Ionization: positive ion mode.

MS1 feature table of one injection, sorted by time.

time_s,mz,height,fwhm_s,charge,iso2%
222,520.022,1.2e1,3,-,-
223,111.988,1.4e1,9,-,-
223,773.213,3.9e1,4,-,-
223,111.023,3.2e1,4,-,-
223,147.047,2.6e1,4,-,-
223,263.146,1.5e1,4,-,-
223,317.219,1.4e1,2,-,-
223,154.995,1.2e1,4,-,-
223,438.196,1.1e1,4,-,-
224,437.202,4.4e1,4,-,-
226,158.002,1.1e1,5,-,-
226,111.019,3.4e1,12,-,-
226,169.980,1.1e1,6,-,-
226,112.958,1.1e1,5,-,-
228,452.164,3.5e1,3,-,-
228,1247.217,1.6e1,4,-,-
229,1218.207,2.6e1,2,-,-
229,1774.434,2.4e1,2,-,-
229,924.631,2.3e1,4,-,-
229,461.111,3.0e1,6,-,-
229,606.593,1.6e1,4,2,-
229,1793.328,1.6e1,3,-,-
229,632.055,1.2e1,6,-,-
230,675.087,3.0e1,5,-,-
230,338.548,3.0e1,2,-,-
230,610.102,1.8e1,4,-,-
230,1181.254,1.8e1,3,-,-
230,629.132,1.6e1,4,-,-
230,679.069,1.6e1,4,-,-
230,725.056,1.5e1,5,-,-
230,393.209,2.8e1,3,-,-
231,629.142,1.5e1,4,-,-
231,733.038,1.4e1,6,-,-
231,579.975,1.2e1,3,-,-
231,727.207,5.1e1,3,-,-
232,339.056,1.3e1,3,-,-
233,338.545,2.5e1,3,-,-
233,609.604,2.3e1,6,-,-
233,225.152,2.1e1,3,-,-
233,339.549,1.7e1,6,-,-
234,600.105,3.9e1,3,-,-
234,601.120,2.4e1,3,-,-
234,1198.211,4.5e1,2,1,-
234,341.139,3.0e1,3,-,-
234,599.605,2.7e1,2,-,-
234,330.555,1.4e1,2,-,-
235,111.985,1.2e1,7,-,-
235,411.193,3.5e1,5,-,-
236,385.132,5.5e1,3,-,-
236,723.091,4.7e1,4,1,-
236,1229.213,2.6e1,3,-,-
236,115.969,1.4e1,3,-,-
236,524.156,3.0e1,3,-,-
237,667.084,5.4e1,5,-,-
237,1277.233,4.2e1,3,-,-
237,1223.312,4.1e1,3,-,-
237,209.157,3.3e1,2,-,-
237,447.102,3.2e1,3,-,-
237,669.081,1.5e1,5,-,-
237,649.126,3.2e1,4,-,-
238,545.043,3.9e1,3,-,-
239,787.214,4.8e1,5,-,-
239,757.219,4.6e1,4,1,-
239,325.138,2.3e1,3,-,-
239,177.055,2.0e1,7,-,-
239,114.974,1.2e1,6,-,-
240,291.173,5.4e1,3,-,-
240,117.934,1.2e1,5,-,-
240,111.020,2.7e1,4,-,-
240,139.022,1.2e1,5,-,-
241,597.161,2.1e1,7,-,-
242,130.971,3.8e1,6,-,-
242,112.018,1.3e1,8,-,-
242,209.156,5.5e1,4,-,-
242,442.131,4.2e1,2,-,-
242,411.201,3.6e1,4,-,-
242,207.142,1.2e1,3,-,-
243,610.265,3.5e1,3,-,-
243,155.073,1.2e1,3,-,-
243,660.803,2.1e1,4,2,-
244,665.080,5.6e1,4,-,-
244,272.117,3.1e1,3,-,-
245,591.610,5.6e1,3,2,-
245,659.099,2.9e1,3,-,-
245,660.092,1.6e1,4,-,-
245,716.035,1.1e1,5,-,-
245,708.057,3.4e1,2,-,-
245,584.121,3.1e1,3,-,-
245,330.549,2.8e1,4,-,-
245,1167.266,2.4e1,4,-,-
245,451.121,1.1e1,3,-,-
246,603.113,3.5e1,5,-,-
246,666.089,2.0e1,4,-,-
246,280.032,1.4e1,4,-,-
246,594.122,1.3e1,4,-,-
248,293.066,5.1e1,2,-,-
248,481.976,2.9e1,3,-,-
249,141.961,4.6e1,53,-,-
249,840.080,3.7e1,2,-,-
249,447.090,2.6e1,5,-,-
249,112.015,1.2e1,8,-,-
249,151.041,5.6e1,2,-,-
249,186.962,2.3e1,2,-,-
249,169.052,2.2e1,2,-,-
250,130.969,4.6e1,8,-,-
250,691.317,1.2e1,2,-,-
251,1182.217,5.1e1,4,-,-
251,603.112,4.2e1,3,-,-
251,303.141,3.6e1,3,-,-
251,957.139,2.7e1,4,-,-
251,664.070,5.6e1,7,1,-
251,592.110,4.9e1,3,2,-
251,1153.302,1.6e1,4,-,-
251,660.085,1.2e1,4,-,-
252,1130.324,4.1e1,3,-,-
252,445.106,2.3e1,4,-,-
252,659.105,1.8e1,3,-,-
252,900.154,1.2e1,4,-,-
252,664.078,4.4e1,4,1,-
252,708.076,1.3e1,4,-,-
254,177.057,2.8e1,4,-,-
254,757.209,2.7e1,6,-,-
255,361.147,2.7e1,2,-,-
255,154.992,1.2e1,6,-,-
256,186.957,3.3e1,10,-,-
256,158.004,1.3e1,4,-,-
257,237.189,4.8e1,4,-,-
257,168.069,2.3e1,2,-,-
257,169.984,1.3e1,5,-,-
258,648.573,1.8e1,3,-,-
258,651.084,4.5e1,3,-,-
258,633.121,4.2e1,4,-,-
258,647.084,1.8e1,3,-,-
258,564.215,1.4e1,4,-,-
259,1836.391,4.5e1,3,-,-
259,1245.252,4.3e1,2,-,-
259,529.029,3.3e1,3,-,-
259,518.225,2.4e1,3,-,-
259,528.039,1.6e1,3,-,-
260,493.053,1.2e1,6,-,-
260,279.173,3.4e1,3,-,-
261,110.020,1.2e1,3,-,-
261,567.165,1.4e1,7,-,-
261,158.002,1.1e1,7,-,-
262,535.143,2.8e1,3,-,-
262,151.040,1.6e1,2,-,-
262,186.962,3.2e1,5,-,-
262,171.993,1.4e1,6,-,-
263,581.158,2.2e1,3,-,-
263,737.141,1.7e1,3,-,-
264,613.178,1.4e1,4,-,-
264,609.294,1.1e1,3,-,-
264,518.217,4.9e1,2,-,-
264,105.034,3.8e1,3,-,-
264,147.048,2.0e1,3,-,-
265,566.160,5.2e1,3,-,-
265,755.185,4.4e1,2,-,-
265,664.079,3.3e1,3,-,-
265,355.103,1.3e1,3,-,-
265,337.056,3.8e1,4,-,-
265,449.114,1.3e1,5,-,-
266,771.223,4.0e1,3,-,-
266,651.615,2.9e1,2,-,-
266,623.128,2.9e1,4,-,-
266,813.664,2.0e1,3,-,-
266,626.451,5.2e1,4,-,-
266,1465.295,5.0e1,3,1,-
266,1573.415,4.9e1,3,-,-
266,785.189,4.3e1,3,-,-
266,821.194,1.4e1,2,-,-
266,930.137,1.2e1,4,-,-
267,1271.312,4.2e1,4,1,-
267,177.057,1.6e1,6,-,-
267,219.104,3.9e1,4,-,-
268,421.053,1.6e1,4,-,-
268,537.149,4.3e1,3,-,-
269,804.421,2.3e1,3,-,-
269,737.416,2.4e1,4,-,-
270,579.172,4.9e1,5,-,-
270,736.740,3.1e1,4,1,-
270,581.158,1.8e1,4,-,-
270,159.964,1.2e1,4,-,-
270,611.164,4.9e1,5,-,-
270,496.218,2.8e1,3,-,-
270,155.039,1.7e1,4,-,-
271,771.220,4.5e1,3,-,-
271,594.164,1.7e1,4,-,-
272,515.231,1.2e1,3,-,-
273,715.136,5.6e1,3,-,-
273,169.983,1.4e1,7,-,-
273,100.508,1.1e1,4,-,-
273,112.959,1.3e1,7,-,-
273,115.965,1.1e1,8,-,-
274,128.953,5.3e1,13,-,-
274,102.090,1.1e1,4,-,-
275,111.982,1.7e1,3,-,-
275,145.934,1.5e1,7,-,-
275,496.223,2.5e1,4,-,-
275,147.045,1.6e1,3,-,-
275,114.970,1.3e1,5,-,-
276,594.165,1.5e1,2,-,-
276,110.017,1.5e1,17,-,-
276,342.235,1.1e1,3,-,-
277,788.213,5.2e1,3,-,-
277,612.174,1.7e1,5,-,-
277,536.211,1.4e1,4,-,-
277,154.993,1.4e1,5,-,-
278,363.144,2.6e1,3,-,-
278,158.001,1.2e1,3,-,-
278,607.157,1.4e1,3,-,-
279,581.151,3.8e1,4,-,-
279,591.141,1.7e1,5,-,-
279,171.993,1.3e1,4,-,-
280,539.224,2.2e1,4,-,-
280,369.126,2.6e1,3,-,-
281,137.060,3.8e1,3,-,-
281,544.095,1.9e1,3,-,-
281,114.972,1.2e1,3,-,-
281,609.180,4.5e1,5,1,-
282,540.246,3.5e1,4,-,-
283,303.049,5.1e1,3,-,-
283,577.151,5.1e1,4,1,-
283,148.051,2.8e1,3,-,-
283,165.055,4.4e1,3,-,-
283,263.095,3.6e1,2,-,-
283,375.000,2.0e1,4,-,-
283,280.059,1.6e1,3,-,-
284,289.983,2.2e1,4,-,-
284,759.208,2.6e1,3,-,-
284,735.894,1.5e1,3,-,-
285,485.108,1.2e1,4,-,-
287,186.961,4.3e1,17,-,-
287,656.209,2.4e1,4,-,-
287,111.983,2.1e1,10,-,-
287,480.117,1.9e1,4,-,-
287,111.020,3.8e1,27,-,-
287,169.978,1.5e1,8,-,-
287,325.109,1.2e1,4,-,-
288,801.232,4.6e1,4,-,-
288,626.302,2.0e1,5,-,-
288,154.996,1.9e1,4,-,-
288,100.509,1.4e1,3,-,-
289,130.968,5.5e1,38,-,-
289,112.016,2.0e1,31,-,-
290,112.960,1.2e1,11,-,-
291,463.126,1.3e1,4,-,-
291,428.071,4.1e1,4,2,-
291,817.220,3.2e1,4,-,-
291,758.363,1.6e1,4,-,-
292,1655.374,4.2e1,3,-,-
292,678.084,3.7e1,4,-,-
292,815.210,3.5e1,4,-,-
292,679.100,3.5e1,4,-,-
292,375.005,4.7e1,3,-,-
292,833.212,4.2e1,4,-,-
292,1625.385,3.9e1,3,-,-
292,812.676,2.9e1,3,2,-
292,165.056,2.6e1,4,-,-
292,800.193,2.6e1,6,-,-
293,141.961,3.9e1,12,-,-
293,1571.426,3.8e1,4,-,-
293,1104.181,2.1e1,4,-,-
293,565.144,1.7e1,8,-,-
293,827.130,4.3e1,5,-,-
293,825.639,1.4e1,4,-,-
294,797.663,3.8e1,4,-,-
294,648.076,3.1e1,3,-,-
294,783.166,2.3e1,3,-,-
294,914.128,1.4e1,3,-,-
294,1596.356,3.2e1,3,-,-
294,785.198,3.0e1,4,-,-
295,186.959,2.6e1,3,-,-
296,386.135,2.3e1,3,1,-
296,348.086,3.1e1,2,-,-
297,159.960,1.1e1,4,-,-
297,273.173,1.9e1,5,-,-
297,339.085,1.5e1,5,-,-
297,114.977,1.2e1,4,-,-
298,717.201,4.6e1,3,-,-
298,596.179,2.5e1,9,-,-
298,114.967,1.1e1,3,-,-
298,712.247,1.5e1,2,-,-
299,581.148,2.4e1,4,-,-
299,321.062,1.7e1,4,-,-
299,115.965,1.7e1,4,-,-
300,355.119,4.3e1,3,-,-
300,495.140,2.4e1,5,-,-
300,171.997,1.1e1,4,-,-
301,177.062,1.7e1,4,-,-
301,803.221,1.3e1,4,-,-
302,624.275,2.4e1,8,-,-
302,154.994,1.7e1,8,-,-
302,661.178,2.7e1,3,-,-
303,569.313,3.3e1,3,-,-
303,638.180,2.2e1,3,-,-
303,673.204,1.3e1,3,-,-
303,594.269,3.9e1,4,-,-
303,169.976,1.3e1,6,-,-
303,237.120,1.1e1,2,-,-
305,589.196,3.0e1,3,-,-
305,655.191,3.5e1,4,1,-
305,158.006,1.3e1,11,-,-
306,115.968,1.9e1,8,-,-
307,478.109,2.8e1,3,-,-
307,531.108,1.8e1,3,-,-
307,603.204,1.8e1,3,-,-
307,289.093,1.4e1,4,-,-
307,307.104,3.2e1,3,-,-
307,127.040,1.6e1,5,-,-
307,145.052,1.2e1,4,-,-
308,114.972,1.3e1,6,-,-
308,186.960,4.1e1,25,-,-
308,552.266,2.6e1,5,-,-
308,177.055,1.7e1,5,-,-
308,358.279,1.2e1,2,-,-
309,141.962,4.2e1,16,-,-
309,551.174,3.2e1,4,-,-
309,788.221,1.9e1,2,-,-
310,787.207,3.9e1,4,-,-
311,639.190,4.6e1,6,-,-
311,171.994,1.2e1,5,-,-
311,639.199,5.2e1,4,-,-
311,169.975,1.5e1,7,-,-
312,588.331,3.2e1,3,-,-
312,111.985,2.6e1,6,-,-
312,655.190,2.4e1,4,-,-
314,209.157,4.4e1,3,-,-
315,801.240,2.9e1,3,-,-
315,743.249,1.4e1,4,-,-
315,401.164,2.9e1,4,-,-
316,401.158,1.5e1,4,-,-
316,114.968,1.3e1,8,-,-
316,159.963,1.1e1,7,-,-
317,263.972,2.8e1,4,-,-
318,633.074,3.5e1,4,-,-
318,637.067,1.1e1,3,-,-
319,1036.193,2.0e1,3,-,-
319,495.853,1.9e1,5,-,-
319,587.081,1.6e1,4,-,-
319,876.138,1.4e1,4,-,-
319,1284.740,1.3e1,3,-,-
319,766.276,1.2e1,3,-,-
319,757.195,4.3e1,4,-,-
319,525.125,3.8e1,3,-,-
319,546.048,2.4e1,3,-,-
319,330.071,2.0e1,3,-,-
319,631.111,1.6e1,3,-,-
319,211.092,1.1e1,6,-,-
320,354.092,5.1e1,3,-,-
320,829.176,4.9e1,3,-,-
320,522.251,4.8e1,7,-,-
320,1008.230,4.5e1,3,-,-
320,112.017,1.7e1,24,-,-
320,956.260,1.7e1,2,-,-
320,689.209,1.6e1,2,-,-
320,541.121,1.2e1,3,-,-
321,191.145,3.8e1,3,-,-
321,515.143,2.9e1,3,-,-
322,141.959,3.3e1,7,-,-
322,133.104,3.2e1,3,-,-
322,416.261,3.0e1,4,-,-
323,717.247,1.1e1,4,-,-
324,186.959,3.6e1,4,-,-
325,154.995,1.3e1,5,-,-
325,114.971,1.6e1,9,-,-
326,236.937,1.2e1,5,-,-
326,520.234,3.7e1,7,-,-
326,115.965,1.9e1,19,-,-
327,775.208,2.5e1,2,-,-
327,112.957,1.4e1,8,-,-
327,169.977,1.3e1,3,-,-
329,492.128,1.4e1,4,-,-
330,112.962,1.5e1,3,-,-
330,509.134,2.3e1,3,-,-
332,401.155,1.3e1,2,-,-
332,771.223,2.8e1,5,-,-
333,491.118,3.4e1,6,-,-
333,671.196,4.4e1,3,-,-
333,722.220,2.4e1,3,-,-
333,641.191,2.0e1,3,-,-
333,653.197,1.4e1,4,-,-
333,154.995,1.3e1,4,-,-
334,177.057,1.8e1,4,-,-
334,156.972,1.3e1,6,-,-
334,801.224,5.4e1,3,-,-
335,835.274,3.2e1,5,1,-
335,715.198,2.7e1,7,-,-
335,793.203,1.1e1,3,-,-
336,111.983,2.3e1,29,-,-
336,595.291,2.1e1,3,-,-
336,159.964,1.5e1,5,-,-
336,114.971,1.4e1,7,-,-
336,258.889,1.1e1,5,-,-
337,112.957,1.3e1,6,-,-
338,186.959,4.4e1,13,-,-
339,660.207,4.7e1,5,-,-
339,599.303,3.7e1,4,-,-
340,563.285,2.2e1,4,-,-
341,139.991,1.4e1,2,-,-
342,494.134,1.3e1,4,-,-
